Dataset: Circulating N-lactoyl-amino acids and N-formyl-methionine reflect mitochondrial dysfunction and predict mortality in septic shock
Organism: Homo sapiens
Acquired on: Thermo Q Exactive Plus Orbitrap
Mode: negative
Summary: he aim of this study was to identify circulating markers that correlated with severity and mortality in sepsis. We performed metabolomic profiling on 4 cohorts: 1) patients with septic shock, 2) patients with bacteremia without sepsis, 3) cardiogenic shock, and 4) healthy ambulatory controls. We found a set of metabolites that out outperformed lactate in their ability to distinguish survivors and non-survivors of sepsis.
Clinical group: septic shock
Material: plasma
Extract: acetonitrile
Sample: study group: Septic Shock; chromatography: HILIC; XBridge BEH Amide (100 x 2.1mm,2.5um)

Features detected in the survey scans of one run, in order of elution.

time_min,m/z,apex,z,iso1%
3.88,300.067,5.6e4,-,-
3.88,124.040,5.4e4,-,-
3.90,294.113,6.5e5,2,22
3.90,561.248,5.5e5,1,28
3.90,225.113,4.8e5,-,-
3.90,173.004,2.6e5,-,-
3.90,249.061,1.9e5,-,-
3.90,130.957,1.5e5,-,-
3.90,589.233,1.1e5,-,-
3.90,175.001,8.3e4,-,-
3.90,329.153,7.2e4,-,-
3.90,754.179,6.6e4,-,-
3.90,235.062,5.7e4,-,-
3.92,251.129,4.9e5,1,15
3.92,241.145,3.3e5,-,-
3.92,227.129,2.2e5,-,-
3.92,583.230,1.4e5,-,-
3.92,611.344,1.4e5,-,-
3.92,480.214,1.1e5,-,-
3.92,161.082,1.1e5,-,-
3.92,328.757,9.6e4,-,-
3.92,189.041,9.5e4,-,-
3.92,220.066,8.2e4,-,-
3.92,467.229,8.1e4,-,-
3.92,295.121,8.0e4,-,-
3.92,309.634,5.6e4,-,-
3.92,585.226,4.6e4,-,-
3.92,224.819,4.2e4,-,-
3.94,85.005,1.1e6,-,-
3.94,399.130,6.8e5,1,22
3.94,225.063,3.4e5,-,-
3.94,233.103,2.6e5,-,-
3.94,325.081,2.5e5,-,-
3.94,229.145,2.0e5,-,-
3.94,261.089,1.0e5,-,-
3.94,269.051,9.8e4,-,-
3.94,315.182,6.1e4,-,-
3.94,156.030,6.1e4,-,-
3.94,170.057,5.3e4,-,-
3.94,313.166,5.3e4,-,-
3.94,139.051,4.0e4,-,-
3.94,134.047,4.0e4,-,-
3.94,331.919,3.9e4,-,-
3.96,401.146,1.1e6,1,19
3.96,124.002,2.7e5,-,-
3.96,160.062,2.0e5,-,-
3.96,566.334,1.7e5,-,-
3.96,368.117,1.7e5,-,-
3.96,184.062,1.4e5,-,-
3.96,83.050,7.6e4,-,-
3.96,327.079,5.9e4,-,-
3.96,141.056,4.1e4,-,-
3.96,189.113,3.9e4,-,-
3.96,142.910,3.9e4,-,-
3.96,425.182,3.8e4,-,-
3.96,156.067,3.7e4,-,-
3.96,120.057,3.5e4,-,-
3.98,99.046,9.8e5,-,-
3.98,279.023,1.7e5,-,-
3.98,143.035,1.3e5,-,-
3.98,330.138,1.0e5,-,-
3.98,236.057,8.7e4,-,-
3.98,175.098,8.0e4,-,-
3.98,561.036,4.5e4,-,-
3.98,141.011,3.7e4,-,-
4.00,131.071,6.2e5,-,-
4.00,119.947,1.4e5,-,-
4.00,255.822,1.1e5,-,-
4.00,232.976,8.4e4,-,-
4.00,223.040,7.7e4,-,-
4.00,74.962,7.5e4,-,-
4.00,523.255,5.6e4,-,-
4.00,132.921,4.7e4,-,-
4.02,520.140,3.4e5,-,-
4.02,209.013,2.0e5,-,-
4.02,559.292,1.3e5,-,-
4.02,187.073,1.2e5,-,-
4.02,127.001,9.0e4,-,-
4.02,245.114,6.8e4,-,-
4.02,250.982,6.7e4,-,-
4.02,129.092,4.9e4,-,-
4.02,181.009,4.8e4,-,-
4.02,172.958,4.6e4,-,-
4.02,252.979,3.6e4,-,-
4.02,234.976,3.4e4,-,-
4.05,523.316,9.7e5,1,26
4.05,261.008,7.6e5,-,-
4.05,227.104,6.7e5,-,-
4.05,415.125,3.0e5,-,-
4.05,282.990,2.7e5,-,-
4.05,182.032,2.2e5,-,-
4.05,320.997,1.7e5,-,-
4.05,273.107,1.7e5,-,-
4.05,215.079,1.0e5,-,-
4.05,398.213,9.2e4,-,-
4.05,270.075,8.4e4,-,-
4.05,373.102,5.1e4,-,-
4.05,265.076,5.0e4,-,-
4.05,156.001,4.2e4,-,-
4.05,84.029,4.0e4,-,-
4.06,169.014,7.6e5,-,-
4.06,121.030,7.4e5,-,-
4.06,443.156,5.3e5,1,20
4.06,327.652,2.8e5,-,-
4.06,239.060,2.7e5,-,-
4.06,116.051,2.6e5,-,-
4.06,319.000,2.0e5,-,-
4.06,429.155,2.0e5,-,-
4.06,271.051,1.8e5,-,-
4.06,487.113,1.6e5,-,-
4.06,125.024,1.3e5,-,-
4.06,204.080,1.2e5,-,-
4.08,87.045,9.1e5,-,-
4.08,326.644,7.1e5,2,51
4.08,216.981,5.8e5,-,-
4.08,541.266,4.9e5,-,-
4.08,285.086,3.6e5,-,-
4.08,137.024,1.7e5,-,-
4.08,303.012,1.2e5,-,-
4.08,114.024,1.2e5,-,-
4.10,263.092,1.0e6,-,-
4.10,260.082,9.7e5,-,-
4.10,131.035,9.5e5,-,-
4.10,171.027,6.0e5,-,-
4.10,291.996,4.9e5,-,-
4.10,528.046,4.6e5,-,-
4.10,283.119,3.6e5,-,-
4.10,359.081,3.6e5,-,-
4.10,280.084,3.6e5,-,-
4.10,277.015,3.4e5,-,-
4.10,367.151,3.0e5,-,-
4.10,270.975,3.0e5,-,-
4.10,285.146,1.5e5,-,-
4.10,291.000,1.5e5,-,-
4.10,262.986,1.3e5,-,-
4.10,272.098,1.3e5,-,-
4.10,402.124,1.2e5,-,-
4.10,294.055,1.2e5,-,-
4.10,283.030,1.1e5,-,-
4.10,122.025,1.0e5,-,-
4.10,276.077,8.6e4,-,-
4.10,351.111,8.6e4,-,-
4.10,279.012,7.1e4,-,-
4.10,247.063,6.4e4,-,-
4.12,357.067,1.1e6,-,-
4.12,207.058,1.0e6,-,-
4.12,185.076,1.0e6,-,-
4.12,428.157,8.7e5,-,-
4.12,179.056,8.7e5,-,-
4.12,147.045,8.6e5,1,12
4.12,425.147,8.6e5,-,-
4.12,399.130,8.3e5,1,29
4.12,221.012,7.7e5,-,-
4.12,93.039,7.5e5,-,-
4.12,328.140,7.5e5,-,-
4.12,74.024,7.4e5,-,-
4.12,174.038,7.1e5,-,-
4.12,147.030,5.5e5,-,-
4.12,71.014,4.9e5,-,-
4.12,222.030,3.8e5,-,-
4.12,277.074,3.6e5,-,-
4.12,115.020,3.5e5,-,-
4.12,147.066,3.4e5,-,-
4.12,246.075,3.1e5,-,-
4.12,356.070,2.4e5,-,-
4.12,275.114,2.3e5,-,-
4.12,153.042,2.3e5,-,-
4.12,130.051,2.0e5,-,-
4.12,335.116,2.0e5,-,-
4.12,301.166,1.9e5,-,-
4.12,427.161,1.8e5,-,-
4.12,149.993,1.7e5,-,-
4.12,195.066,1.6e5,-,-
4.12,424.151,1.6e5,-,-
4.12,238.055,1.5e5,-,-
4.12,305.010,1.4e5,-,-
4.12,115.921,1.1e5,-,-
4.12,220.022,1.1e5,-,-
4.12,91.556,1.1e5,-,-
4.12,84.009,1.1e5,-,-
4.12,265.036,1.1e5,-,-
4.12,342.067,1.0e5,-,-
4.12,148.991,8.5e4,-,-
4.12,154.012,7.7e4,-,-
4.12,451.137,7.5e4,-,-
4.14,207.078,9.7e5,1,16
4.14,328.152,7.3e5,-,-
4.14,118.031,4.0e5,-,-
4.14,209.067,3.1e5,-,-
4.14,364.128,2.9e5,-,-
4.14,309.086,2.5e5,-,-
4.14,273.986,2.4e5,-,-
4.14,259.013,2.2e5,-,-
4.14,337.058,1.5e5,-,-
4.14,339.056,9.5e4,-,-
4.14,304.034,8.3e4,-,-
4.14,121.944,7.9e4,-,-
4.14,527.286,7.4e4,-,-
4.14,269.979,7.2e4,-,-
4.14,250.073,7.0e4,-,-
4.16,160.040,7.4e5,-,-
4.16,92.006,5.7e5,-,-
4.16,204.030,4.7e5,-,-
4.16,205.078,4.6e5,-,-
4.16,88.997,4.3e5,-,-
4.16,200.061,4.1e5,-,-
4.16,202.068,3.4e5,-,-
4.16,203.072,3.2e5,-,-
4.16,89.035,3.0e5,-,-
4.16,144.045,1.8e5,-,-
4.16,89.017,1.7e5,-,-
4.16,146.061,1.5e5,-,-
4.16,185.043,1.2e5,-,-
4.16,117.034,9.6e4,-,-
4.16,287.990,9.2e4,-,-
4.18,288.986,3.5e5,-,-
4.18,235.039,2.9e5,-,-
4.18,210.932,1.3e5,-,-
4.18,334.043,1.0e5,-,-
4.18,253.072,9.5e4,-,-
4.18,589.303,7.7e4,-,-
4.18,222.968,7.4e4,-,-
4.18,217.052,7.3e4,-,-
4.18,74.962,6.1e4,-,-
4.18,324.097,5.6e4,-,-
4.20,280.071,8.0e5,1,12
4.20,244.094,6.0e5,-,-
4.20,131.071,5.2e5,-,-
4.20,154.062,3.2e5,-,-
4.20,152.035,1.7e5,-,-
4.20,132.027,1.3e5,-,-
4.20,331.033,1.2e5,-,-
4.20,118.969,1.0e5,-,-
4.20,109.041,1.0e5,-,-
4.20,235.045,9.5e4,-,-
4.20,202.072,9.2e4,-,-
4.20,233.103,8.8e4,-,-
4.20,211.072,7.5e4,-,-
4.20,157.087,7.3e4,-,-
4.20,181.073,6.7e4,-,-
4.20,135.027,5.0e4,-,-
4.22,221.006,4.0e5,-,-
4.22,116.972,3.0e5,-,-
4.22,279.088,1.7e5,-,-
4.22,383.193,1.6e5,-,-
4.22,287.150,9.9e4,-,-
4.22,222.937,6.4e4,-,-
4.22,204.971,5.9e4,-,-
4.22,156.965,5.1e4,-,-
4.22,126.905,4.4e4,-,-
4.22,191.108,4.4e4,-,-
4.22,111.045,3.9e4,-,-
4.24,336.657,7.1e5,2,37
4.24,116.072,5.6e5,-,-
4.24,129.019,4.4e5,-,-
4.24,99.009,3.0e5,-,-
4.24,212.091,3.0e5,-,-
4.24,167.013,2.9e5,-,-
4.24,339.166,2.7e5,-,-
4.24,674.322,2.5e5,1,41
4.24,174.017,2.1e5,-,-
4.24,287.058,2.1e5,-,-
4.24,290.068,1.8e5,-,-
4.24,190.072,1.5e5,-,-
4.24,97.030,1.3e5,-,-
4.24,437.168,1.2e5,-,-
4.24,161.082,9.3e4,-,-
4.24,696.304,9.0e4,-,-
4.24,229.145,7.7e4,-,-
4.24,115.015,6.9e4,-,-
4.26,101.061,9.5e5,-,-
4.26,186.077,2.5e5,-,-
4.26,223.097,1.9e5,-,-
4.26,131.084,1.7e5,-,-
4.26,158.082,1.6e5,-,-
4.26,229.048,1.2e5,-,-
4.26,301.066,1.1e5,-,-
4.26,549.307,9.8e4,-,-
4.26,215.073,8.1e4,-,-
4.26,122.025,5.4e4,-,-
4.26,122.036,4.4e4,-,-
4.26,279.233,4.1e4,-,-
4.28,147.066,9.8e5,1,6
4.28,186.052,9.8e5,-,-
4.28,143.046,8.0e5,-,-
4.28,296.074,3.9e5,-,-
4.28,295.140,2.3e5,-,-
4.28,414.074,2.2e5,-,-
4.28,182.049,2.1e5,-,-
4.28,592.125,1.2e5,-,-
4.28,172.958,1.2e5,-,-
4.28,251.129,1.0e5,-,-
4.28,302.055,9.8e4,-,-
4.28,125.036,8.1e4,-,-
4.28,203.092,7.7e4,-,-
4.28,115.051,6.6e4,-,-
4.28,119.045,4.3e4,-,-
4.28,465.076,4.3e4,-,-
4.28,114.935,3.5e4,-,-
4.30,265.044,6.6e5,1,10
4.30,301.021,5.6e5,1,12
4.30,541.266,5.6e5,1,29
4.30,103.015,5.5e5,-,-
4.30,91.051,4.7e5,-,-
4.30,124.002,3.1e5,-,-
4.30,279.039,1.6e5,-,-
4.30,210.089,1.6e5,-,-
4.30,304.123,1.3e5,-,-
4.30,117.929,7.2e4,-,-
4.30,495.224,6.4e4,-,-
4.30,281.036,5.8e4,-,-
4.30,87.020,5.0e4,-,-
4.30,140.035,4.5e4,-,-
4.30,159.030,4.3e4,-,-
4.30,227.202,3.5e4,-,-
4.32,83.025,1.1e6,-,-
4.32,306.058,6.3e5,1,8
4.32,509.114,3.3e5,-,-
4.32,158.046,3.3e5,-,-
4.32,325.066,2.7e5,-,-
4.32,244.060,2.5e5,-,-
4.32,401.146,2.4e5,-,-
4.32,778.236,1.7e5,1,37
4.32,574.092,1.7e5,-,-
4.32,350.088,1.4e5,-,-
4.32,96.009,1.2e5,-,-
4.32,392.093,1.1e5,-,-
4.32,379.034,1.1e5,-,-
4.32,217.091,1.1e5,-,-
4.32,183.041,1.1e5,-,-
4.32,110.025,9.6e4,-,-
4.32,347.047,9.1e4,-,-
4.32,220.063,8.9e4,-,-
4.32,800.219,8.2e4,-,-
4.32,327.024,7.9e4,-,-
4.32,327.045,7.2e4,-,-
4.32,360.998,6.7e4,-,-
4.32,383.024,6.1e4,-,-
4.32,342.988,5.9e4,-,-
4.32,363.105,5.8e4,-,-
4.32,328.040,5.8e4,-,-
4.32,580.113,5.4e4,-,-
4.32,279.068,4.7e4,-,-
4.32,102.038,3.8e4,-,-
4.32,166.023,3.5e4,-,-
4.34,534.167,6.6e5,1,27
4.34,348.103,4.0e5,1,17
4.34,384.080,3.3e5,1,11
4.34,212.002,2.4e5,-,-
4.34,350.039,2.3e5,-,-
4.34,251.114,2.0e5,-,-
4.34,253.108,1.8e5,-,-
4.34,449.068,1.6e5,-,-
4.34,168.013,1.3e5,-,-
4.34,412.039,1.3e5,-,-
4.34,183.006,1.1e5,-,-
4.34,394.029,9.8e4,-,-
4.34,589.233,7.5e4,-,-
4.34,200.104,7.4e4,-,-
4.34,410.060,7.3e4,-,-
4.34,416.011,5.7e4,-,-
4.36,427.086,7.1e5,1,17
4.36,294.113,3.4e5,2,35
4.36,131.046,3.0e5,-,-
4.36,124.023,1.7e5,-,-
4.36,270.125,1.6e5,-,-
4.36,527.214,1.6e5,1,32
4.36,242.049,1.3e5,-,-
4.36,309.669,1.0e5,-,-
4.36,175.051,6.3e4,-,-
4.36,650.140,6.0e4,-,-
4.36,417.213,4.4e4,-,-
4.38,146.046,7.8e5,-,-
4.38,140.010,7.7e5,-,-
4.38,254.080,5.1e5,-,-
4.38,139.026,3.9e5,-,-
4.38,184.013,2.9e5,-,-
4.38,96.021,2.4e5,-,-
4.38,97.005,2.1e5,-,-
4.38,256.077,1.8e5,-,-
4.38,367.039,1.8e5,-,-
4.38,389.022,1.6e5,-,-
4.38,718.190,1.6e5,-,-
4.38,539.250,1.5e5,1,36
4.38,281.099,1.1e5,-,-
4.38,119.030,5.5e4,-,-
4.40,244.094,1.0e6,1,11
4.40,165.077,6.2e5,1,6
4.40,154.062,4.6e5,-,-
4.40,280.071,3.1e5,-,-
4.40,415.198,2.1e5,-,-
4.40,528.164,1.8e5,1,30
4.40,300.040,1.7e5,-,-
4.40,207.087,1.7e5,-,-
4.40,227.129,1.7e5,-,-
4.40,201.054,1.6e5,-,-
4.40,240.975,1.5e5,-,-
4.40,231.099,1.3e5,-,-
4.40,252.065,1.2e5,-,-
4.40,112.999,9.3e4,-,-
